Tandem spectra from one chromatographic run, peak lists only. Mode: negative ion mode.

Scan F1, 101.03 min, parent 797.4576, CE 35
249.1662:10 254.8559:5 432.7111:4 466.6536:4 499.5108:5 623.6425:9 635.5464:6 660.8527:7 683.4644:9 715.2182:11 721.3482:6 732.9926:6 735.1650:5 750.5056:83 751.6055:100 760.5383:7 761.3128:10 779.7285:4

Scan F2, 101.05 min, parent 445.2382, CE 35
256.2330:6 338.2872:9 345.3763:10 353.3842:11 354.3273:10 355.4318:12 371.3077:7 375.9060:5 381.1263:100 401.1627:17 405.2290:8 407.4797:13 408.4523:28 409.7062:5 417.4790:13 426.6568:24 427.4148:17 438.2384:11

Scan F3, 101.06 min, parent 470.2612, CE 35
325.2325:3 326.0501:2 407.4138:4 408.7215:3 412.3424:2 424.4781:5 426.2747:100 427.3430:4 434.3425:3 450.7161:3 451.4106:40 452.3988:41 453.4138:7 455.2972:3

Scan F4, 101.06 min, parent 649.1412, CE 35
257.2300:13 492.2410:31 523.5863:12 533.1714:9 553.7094:11 563.3607:10 565.3943:16 573.9313:20 594.3632:79 595.7396:25 602.6252:29 605.1910:100 612.2285:12 617.5996:27 621.9257:24 630.5776:22 631.7383:51 633.5037:9

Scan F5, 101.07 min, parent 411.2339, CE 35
179.0324:5 282.9729:6 327.3278:9 335.3543:5 339.2288:44 349.4266:17 351.3384:7 357.3652:22 365.1576:13 366.2922:14 367.1981:47 383.2119:3 390.2713:13 391.3759:29 392.4650:47 393.3595:100 395.1030:18 396.0457:10

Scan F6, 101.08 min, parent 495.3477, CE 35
431.0865:100 433.4427:2 449.2704:7 457.2151:4 476.4073:5 477.4089:26 478.8404:10

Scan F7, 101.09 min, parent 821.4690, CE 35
277.3199:3 445.2844:3 525.4145:2 582.4808:2 650.8876:2 677.6339:3 775.3970:100 777.7070:2 789.3304:2 803.6999:5

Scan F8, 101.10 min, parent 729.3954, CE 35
685.4777:100

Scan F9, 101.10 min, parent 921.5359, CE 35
683.5632:5 701.7329:7 757.6467:9 774.3726:4 775.5518:100 829.5491:8 847.4391:15 903.4409:3

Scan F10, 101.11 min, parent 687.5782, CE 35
282.2559:4 285.2487:5 315.1091:2 331.2823:3 341.3762:3 373.4393:4 421.2036:3 490.3695:3 555.1928:6 641.1411:4 641.7810:100 643.2662:11 644.2386:4 650.8721:5 651.6995:3 655.3126:4 669.3937:7 670.6713:4

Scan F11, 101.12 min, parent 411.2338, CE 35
280.1883:6 297.2382:16 321.3687:9 339.3345:64 341.3142:7 349.3003:16 350.1941:12 357.2957:37 365.3105:19 367.1086:56 369.3678:7 375.3445:8 380.9860:9 390.3506:24 391.3802:14 392.3727:79 393.2435:100 395.2240:7

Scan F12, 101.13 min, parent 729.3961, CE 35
685.4918:100

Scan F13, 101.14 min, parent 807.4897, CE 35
491.3553:14 556.4955:14 559.6099:19 563.9059:13 635.3892:22 638.2086:23 662.6612:22 667.7824:25 720.8172:17 737.7251:13 739.1599:26 760.6226:56 762.4013:61 763.2011:45 770.4338:24 777.5121:14 790.8311:100 791.7358:55

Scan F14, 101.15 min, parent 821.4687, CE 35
249.1395:4 261.1591:2 445.3110:4 510.0890:4 582.6075:2 625.6464:2 678.6695:8 680.4360:2 717.8091:3 723.3743:5 775.3777:63 776.4377:100 784.4719:2 785.8371:4 786.7106:4 794.7193:4 803.7016:16 804.7419:18

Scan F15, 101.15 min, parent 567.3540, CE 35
277.2682:12 279.1213:7 334.1674:9 398.6989:6 429.4036:8 435.3674:5 464.1188:8 483.2778:8 487.7847:6 495.4716:12 507.4486:55 513.3814:10 522.6620:18 523.7020:15 524.4599:10 531.9100:11 549.5126:100 550.4081:13

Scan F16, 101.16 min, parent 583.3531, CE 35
255.0983:25 297.3361:25 313.0912:19 335.3589:15 336.9510:13 417.3176:23 493.7718:63 511.1707:19 521.4531:16 529.5457:15 537.3450:38 539.4534:91 544.6495:54 548.9445:16 551.7148:18 553.6185:14 564.7931:45 565.5406:100

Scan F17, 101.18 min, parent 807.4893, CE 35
241.2979:29 371.2250:22 421.1490:30 447.2009:19 478.4771:22 545.4367:32 581.7347:19 597.3864:18 698.2103:18 723.3154:23 724.2324:25 761.6570:19 762.7210:72 763.7045:100 765.3761:24 773.4323:56 790.5342:80 791.4540:43

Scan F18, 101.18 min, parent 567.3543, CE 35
269.1034:8 296.1104:12 306.9851:14 351.3354:10 381.4526:8 387.3491:10 419.5160:12 424.3358:24 478.7334:10 486.5552:8 499.5866:9 504.3741:10 507.5374:33 523.0795:16 523.8115:16 548.6498:36 549.6071:100 565.3096:14

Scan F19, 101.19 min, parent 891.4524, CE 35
530.3258:7 627.1254:11 636.8649:10 637.5730:21 727.2766:11 743.6863:16 744.6993:100 745.7759:26 747.6110:16 767.7239:7 813.6360:7 844.7371:29 847.2899:17 848.0248:15 849.0020:7 872.7352:25 873.8277:27 876.0616:10

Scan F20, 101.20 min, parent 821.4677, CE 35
445.3909:6 476.4705:3 567.8251:4 582.1989:3 616.4478:3 667.8927:4 677.7557:3 706.8109:4 737.9615:4 763.9286:4 772.4672:3 775.5703:38 776.5002:100 778.6736:8 786.6050:9 790.5982:3 804.2856:43 805.0775:4

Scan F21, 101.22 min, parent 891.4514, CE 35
579.2947:48 631.2602:26 637.1896:52 638.4370:37 743.7632:27 744.6875:100 745.6574:73 807.3698:36 828.7199:21 834.2375:20 840.9776:28 844.6718:28 846.8853:34 847.8073:24 856.9106:24 859.5891:25 873.5877:23 875.6347:22

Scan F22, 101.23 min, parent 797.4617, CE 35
249.1075:100 275.2244:66 276.2916:41 431.4520:20 500.0770:23 511.1685:31 529.2859:68 599.6285:20 703.0816:25 737.6631:18 751.6774:70 752.4315:85 753.2303:34 754.0203:19 754.7739:30 761.3165:50 762.4941:65 779.4766:41

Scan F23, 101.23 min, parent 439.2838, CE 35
158.8760:3 185.1692:3 251.0883:4 305.3439:6 331.7138:3 347.0392:3 349.1610:3 353.3521:9 367.3855:4 371.7165:5 377.2413:7 379.3180:12 381.4304:15 395.4668:14 411.1718:4 421.3394:100 422.2058:6 432.9866:4

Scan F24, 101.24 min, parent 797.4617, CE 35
249.2312:100 275.1714:79 293.1935:35 462.4189:20 485.2322:20 494.4026:16 712.7382:19 717.7628:16 719.5583:16 745.5541:27 752.5008:22 754.6087:38 761.0944:25 762.1212:24 767.8456:19 780.8791:39 781.6617:49 783.7103:19

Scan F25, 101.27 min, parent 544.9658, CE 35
249.2167:2 269.2019:5 306.9886:2 346.7147:2 423.4355:6 481.1228:100 485.3007:6 486.4765:2 490.6557:5 498.3677:7 499.3677:7 500.4433:22 501.4075:10 504.4454:3 508.4598:4 516.3862:31 526.2535:7 527.0660:17

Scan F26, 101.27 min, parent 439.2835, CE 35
145.0033:7 185.1154:2 188.9743:5 255.2297:2 273.0394:4 297.1049:2 305.1930:3 309.3849:2 339.2938:8 354.4135:8 381.2256:6 394.9200:13 397.3508:18 403.4011:4 409.3241:7 421.3326:100

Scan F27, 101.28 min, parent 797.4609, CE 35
299.3543:16 468.4368:49 485.3132:25 495.4182:31 511.1559:24 589.4593:16 593.5300:40 605.4225:21 717.4892:25 729.8230:25 741.5230:19 752.7221:100 753.6963:52 755.7167:20 761.4611:44 771.6760:20 780.3778:35 781.5787:57

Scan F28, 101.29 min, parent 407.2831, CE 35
276.1743:3 389.3564:100

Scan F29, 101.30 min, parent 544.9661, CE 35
268.9944:5 440.6978:3 481.0937:100 483.5197:2 499.2278:18 500.3215:11 501.1417:5 516.2437:12 526.7951:16 528.1288:7 530.2623:9

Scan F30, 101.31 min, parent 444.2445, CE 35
255.2120:19 271.1819:25 288.3572:20 331.2879:16 354.4274:26 371.9438:15 381.3186:23 385.4268:15 386.6619:15 387.3724:87 398.2388:27 399.2134:100 400.2190:52 407.3998:43 408.3493:37 415.3042:32 425.3775:79 426.2475:57

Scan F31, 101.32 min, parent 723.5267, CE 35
297.3652:74 323.3869:45 419.2947:54 429.2609:51 444.4100:59 449.0775:48 519.5067:65 577.4302:73 579.6114:41 649.2053:42 651.4545:41 677.2858:50 679.1023:74 688.0464:76 693.4208:44 695.8349:90 704.8915:100 705.7873:66

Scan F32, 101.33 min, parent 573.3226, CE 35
360.3016:2 519.4948:100 520.1982:2 528.9926:3 555.6542:2

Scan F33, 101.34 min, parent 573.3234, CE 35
519.4363:100 529.2130:4 555.3663:9

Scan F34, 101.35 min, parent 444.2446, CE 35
184.8279:14 205.1952:15 229.1620:11 254.0816:12 278.0187:13 283.2266:9 293.2216:10 354.3566:10 357.3055:10 367.0152:18 387.4061:100 388.3767:49 389.4452:8 390.3307:26 397.7859:13 399.3341:19 408.4920:39 426.4532:25

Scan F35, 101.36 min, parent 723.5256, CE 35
253.3132:62 297.3283:67 325.3558:34 353.2680:45 387.4473:100 513.5864:30 547.4355:34 565.5925:30 577.5416:52 621.5351:24 635.5737:35 643.5788:31 663.3622:34 678.7961:97 679.6241:74 689.9371:27 704.8004:57 705.7261:32

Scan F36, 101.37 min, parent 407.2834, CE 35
276.1765:3 389.3559:100

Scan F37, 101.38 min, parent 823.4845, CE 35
288.9223:4 494.2653:5 513.0669:6 533.5820:7 545.4422:9 560.5433:6 582.4532:4 699.1789:6 720.6464:5 759.2009:7 760.7410:9 777.2558:31 779.5379:7 786.6600:100 787.7997:45 804.4866:15 805.3445:9 806.4221:5

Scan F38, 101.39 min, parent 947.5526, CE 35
431.4091:2 459.2844:5 505.4657:10 515.5352:7 533.3763:10 783.4962:4 801.5285:100 929.4583:2

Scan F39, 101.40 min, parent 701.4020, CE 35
269.2824:2 295.1649:8 338.9906:3 345.2209:3 371.0698:25 389.1270:6 447.3213:13 448.4966:4 607.1552:3 625.5115:6 651.3479:6 657.5462:3 669.6092:4 682.9382:8 683.6586:100 684.7444:15 685.7040:30 686.7494:4

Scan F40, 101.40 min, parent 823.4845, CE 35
396.2641:9 512.7419:9 559.5712:11 577.5733:9 634.3154:13 693.3140:9 723.5471:12 725.3935:10 737.5798:15 738.5141:10 760.3941:12 777.3352:33 778.5239:48 780.3737:30 787.2327:100 788.6262:92 805.5641:16 806.8638:13

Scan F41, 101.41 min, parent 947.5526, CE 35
286.1970:2 432.3701:2 441.3926:2 459.3136:2 460.4348:2 487.3956:2 505.3359:10 506.4848:8 515.5627:4 516.5082:3 533.4392:11 534.4493:7 783.6558:4 784.6776:7 801.4994:46 802.6334:100 910.3482:3 930.5439:10

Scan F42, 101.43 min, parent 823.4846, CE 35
404.2070:15 456.3981:9 491.5240:10 559.9545:14 595.5983:9 705.8894:9 709.2388:8 773.4721:7 776.5823:41 777.5305:28 779.0601:40 786.6934:100 787.6681:100 788.4318:8 804.5086:11 805.6005:43 806.7208:11 808.2149:10

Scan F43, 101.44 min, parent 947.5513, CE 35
413.3729:5 431.2909:4 441.3806:5 459.3071:4 487.2605:4 505.4734:9 515.3917:5 533.4700:14 573.4673:2 783.5757:8 801.5399:100 929.3439:3

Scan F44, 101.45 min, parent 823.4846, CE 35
288.1214:7 343.2808:7 345.3036:10 494.2370:7 522.6998:7 532.5262:8 567.5256:8 605.8120:19 682.0060:28 771.1023:7 777.3989:14 778.5366:32 779.7999:16 786.8123:42 787.6926:72 788.6190:100 805.6499:43 806.4813:22

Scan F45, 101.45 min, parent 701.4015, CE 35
295.1378:3 297.2827:2 313.2910:3 371.1518:18 389.1971:6 447.4374:14 448.5292:6 607.5613:3 623.4544:2 625.1194:4 625.7291:3 651.4395:5 657.3606:4 669.3996:5 683.5118:100 684.8232:12 685.6840:19 686.6956:5

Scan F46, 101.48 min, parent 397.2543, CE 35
233.2185:4 255.0581:4 280.3162:11 283.2254:3 291.3562:6 311.0237:7 313.2392:9 325.3865:58 337.4171:6 339.3860:5 343.3796:100 351.3449:8 353.4132:20 354.0995:6 355.2734:8 361.3702:5 377.3905:20 379.2837:45

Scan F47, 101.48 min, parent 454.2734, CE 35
408.3774:100 435.2619:2 436.1067:6

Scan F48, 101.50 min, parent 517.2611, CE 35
185.0519:5 224.9450:3 263.2485:2 279.2656:3 463.3309:100 463.9620:5 471.1611:4 473.4870:14 475.3463:13 499.5848:9 501.6515:5

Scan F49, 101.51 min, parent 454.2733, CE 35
408.3622:100 435.4335:3 436.2496:5

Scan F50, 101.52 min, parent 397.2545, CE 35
194.9951:2 227.9139:5 231.0984:2 273.1263:3 284.2423:4 292.0306:3 297.3208:3 325.3271:75 327.1912:4 338.9902:3 343.3562:100 351.2048:9 353.3636:27 354.2068:8 355.3964:3 359.2138:8 361.1789:19 378.9410:12

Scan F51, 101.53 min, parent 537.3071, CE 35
199.2204:11 209.1019:9 256.8568:11 266.9692:12 282.9429:48 431.2444:15 447.3392:13 453.0540:16 469.4779:8 475.1302:9 479.3408:11 491.4741:7 493.5934:14 518.1862:8 519.4478:77 521.4105:100 522.3898:16 533.5952:10

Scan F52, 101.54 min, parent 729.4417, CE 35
279.3130:34 297.2963:6 329.0172:7 338.3311:6 405.3312:14 417.0605:10 463.0609:5 467.3808:6 651.6299:6 653.5283:14 666.6307:6 669.4216:10 682.6838:15 683.5602:28 685.5005:100 697.3647:12 710.3965:6 711.6107:18

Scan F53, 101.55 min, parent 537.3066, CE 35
283.1469:9 285.1505:21 366.3915:7 371.9973:13 376.9182:7 383.1849:7 393.1732:14 400.4180:7 469.4913:19 470.4232:12 479.5471:14 492.7165:36 501.3702:7 510.5965:8 516.8055:10 519.5423:100 521.2008:67 522.4343:53

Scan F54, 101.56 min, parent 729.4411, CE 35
279.2812:60 291.1269:9 392.6500:5 405.2556:14 467.4274:5 487.2712:8 567.4500:5 611.4894:5 635.5544:6 652.6353:5 653.3752:7 669.4963:4 682.6588:13 683.6284:14 685.5551:100 697.2225:6 710.4779:4 711.6041:14

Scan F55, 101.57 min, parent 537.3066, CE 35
271.2482:25 413.3541:9 434.3743:23 443.2642:10 446.3862:16 451.4724:9 466.2355:40 475.7177:39 491.7676:26 493.2567:100 494.3580:20 495.2567:11 500.1279:11 503.6032:21 519.6838:77 520.3432:91 522.2827:94 523.3458:12

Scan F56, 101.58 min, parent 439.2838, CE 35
185.0957:12 187.1897:8 202.2267:6 255.2373:9 327.1310:18 339.3733:7 351.2249:10 355.2490:11 357.2256:12 367.1661:12 369.3088:6 379.2803:13 381.3855:26 395.1591:31 396.2534:7 397.4502:60 405.4522:14 423.5057:100

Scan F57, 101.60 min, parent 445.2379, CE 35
145.0300:6 190.9929:5 265.1081:6 353.1861:11 377.1618:5 381.1445:100 387.3144:11 389.3329:6 400.3864:19 401.2448:17 407.3367:27 408.2687:5 409.3156:19 413.1991:7 417.4757:7 427.4973:24 429.4003:4 437.0674:5

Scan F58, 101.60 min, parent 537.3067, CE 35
272.0704:8 278.1949:17 282.9694:18 284.2388:10 367.2567:25 451.4536:17 475.8127:29 479.7141:9 490.3259:11 493.2866:100 494.5715:70 511.1199:14 518.1408:8 519.7132:35 520.5568:79 521.4881:26 522.3817:50 534.1171:15

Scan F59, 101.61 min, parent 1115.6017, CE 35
505.4179:17 524.3969:34 525.3385:45 647.5064:21 763.3792:19 858.1903:27 937.4937:32 951.3876:31 955.2897:14 1019.8599:65 1056.0383:100 1068.5728:39 1080.0330:38 1095.8846:37

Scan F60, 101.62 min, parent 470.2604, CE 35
395.7081:3 407.4891:5 423.8330:3 425.2801:8 426.3571:100 427.2042:4 433.6908:4 451.3139:32 452.4179:25 453.4207:5 455.5051:5 456.3969:3

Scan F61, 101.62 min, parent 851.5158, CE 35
424.6945:24 459.5251:26 525.5338:25 594.3769:23 598.4628:34 691.3784:28 704.7398:70 705.9037:37 748.0805:42 749.0931:29 762.6578:50 775.6467:42 776.3362:26 779.2181:31 804.7958:100 805.7260:45 807.4825:47 833.5866:24

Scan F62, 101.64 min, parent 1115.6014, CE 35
497.2348:28 593.3709:57 611.5973:48 748.1870:39 782.4293:36 785.6181:28 877.3729:22 968.8094:24 985.5897:28 991.8503:100 1036.7443:21 1044.1031:57 1053.3911:45 1065.6218:39 1079.3010:68 1082.6992:23 1086.1619:59 1099.1490:19

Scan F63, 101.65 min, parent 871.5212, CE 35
344.9100:8 431.3121:9 501.3642:8 505.4431:12 599.3250:25 600.5059:8 707.5765:80 725.5775:62 759.5799:8 784.4970:10 809.6388:7 827.0546:65 827.6828:100 837.6315:14 838.6787:8 852.3499:63 853.5880:35 854.4384:19

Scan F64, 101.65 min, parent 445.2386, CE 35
145.0354:6 335.1891:7 358.0456:5 376.2412:4 381.0016:100 387.4684:9 388.6517:9 389.4791:10 390.2179:5 401.3586:25 407.4083:24 408.3734:8 409.4190:21 413.4676:13 415.4742:5 427.2916:28 429.4619:10 441.4681:4

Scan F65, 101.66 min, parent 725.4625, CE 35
267.2154:3 285.2735:9 311.3678:7 388.2035:2 413.2449:11 431.4454:16 529.4901:2 559.4916:3 560.3548:2 561.5240:6 579.5938:100 609.3278:4 634.6380:5 653.3932:3 667.2836:2 679.5571:3 681.3779:19 707.4124:28

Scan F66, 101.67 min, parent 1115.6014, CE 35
675.2593:53 772.1771:29 785.2317:21 786.7878:61 894.7542:22 915.8342:22 943.8910:26 984.1536:47 1011.7395:22 1028.0498:33 1065.8071:17 1069.3491:30 1072.0035:100 1080.3687:32 1096.0773:12 1098.0208:52 1098.9639:16 1100.8732:13

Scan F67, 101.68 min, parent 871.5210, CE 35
505.3463:12 599.1893:8 697.3824:5 707.4875:60 720.7073:3 725.6010:43 726.6328:6 741.3118:3 767.1494:4 784.5443:4 803.3933:5 824.3240:3 827.5843:100 837.8768:6 838.6352:6 852.6691:29 853.5362:19 854.4796:5

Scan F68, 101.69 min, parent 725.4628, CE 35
253.1677:2 254.2196:4 285.2311:17 297.1240:2 298.2777:3 316.0292:3 413.3313:10 431.3630:22 457.3930:5 561.3120:3 579.4869:100 580.1096:3 639.4510:6 681.7202:4 706.3854:3 707.5697:13

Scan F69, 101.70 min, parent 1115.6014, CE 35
358.4082:8 718.3339:33 770.6985:9 774.9976:14 784.3185:9 785.4753:28 786.8058:12 877.6882:29 925.5011:10 940.1042:46 952.6251:27 1058.1946:18 1072.6956:21 1079.8827:9 1084.4277:14 1088.6461:12 1097.9327:100 1098.7581:5

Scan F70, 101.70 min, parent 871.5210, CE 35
350.3442:5 505.3777:20 506.4227:10 601.4433:12 643.5598:7 707.6125:100 708.6703:46 725.4990:60 726.6374:43 745.8689:7 820.6555:8 826.3818:7 827.6185:70 828.6782:62 838.6376:5 853.5329:25 854.5098:32 855.3160:5

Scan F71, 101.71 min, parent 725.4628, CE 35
267.1920:3 285.2004:11 286.3350:3 311.3639:5 413.4309:8 431.3171:20 432.2401:3 561.5271:3 579.4952:100 580.5346:33 639.4400:3 681.0591:2 681.8558:5 683.4457:3 707.5435:12 708.5800:7

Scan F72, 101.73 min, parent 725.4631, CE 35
413.3755:11 414.3416:7 431.5303:15 432.3148:5 579.5652:100 580.6678:17 653.7175:4 690.1768:3 707.5900:12 708.4921:8

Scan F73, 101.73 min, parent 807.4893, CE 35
277.1919:8 337.2911:2 451.0322:3 464.4112:5 476.2927:2 483.2399:5 513.1705:7 525.5256:3 589.7734:2 646.3537:3 739.2427:3 743.5466:2 759.4037:7 760.5004:100 761.4256:54 778.2112:7 788.7346:10 789.6647:13

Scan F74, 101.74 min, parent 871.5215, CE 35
431.0703:5 438.4420:6 445.3827:5 494.5751:6 505.4763:8 506.4902:9 509.3824:5 561.3781:8 623.6181:4 707.4785:100 708.5972:44 725.5096:52 726.6862:58 825.5667:6 827.4564:38 828.6346:71 853.5442:12 854.4701:6

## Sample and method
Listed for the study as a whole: Petroselinum crispum, blank sample
Mass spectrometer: LTQ-FT (Thermo Fisher Scientific)
This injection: cultivar: Paramount; organism: Petroselinum crispum; tissue: shoot; treatment: cultivation shelf grown
Study: LC-MS analysis of parsley
Accession: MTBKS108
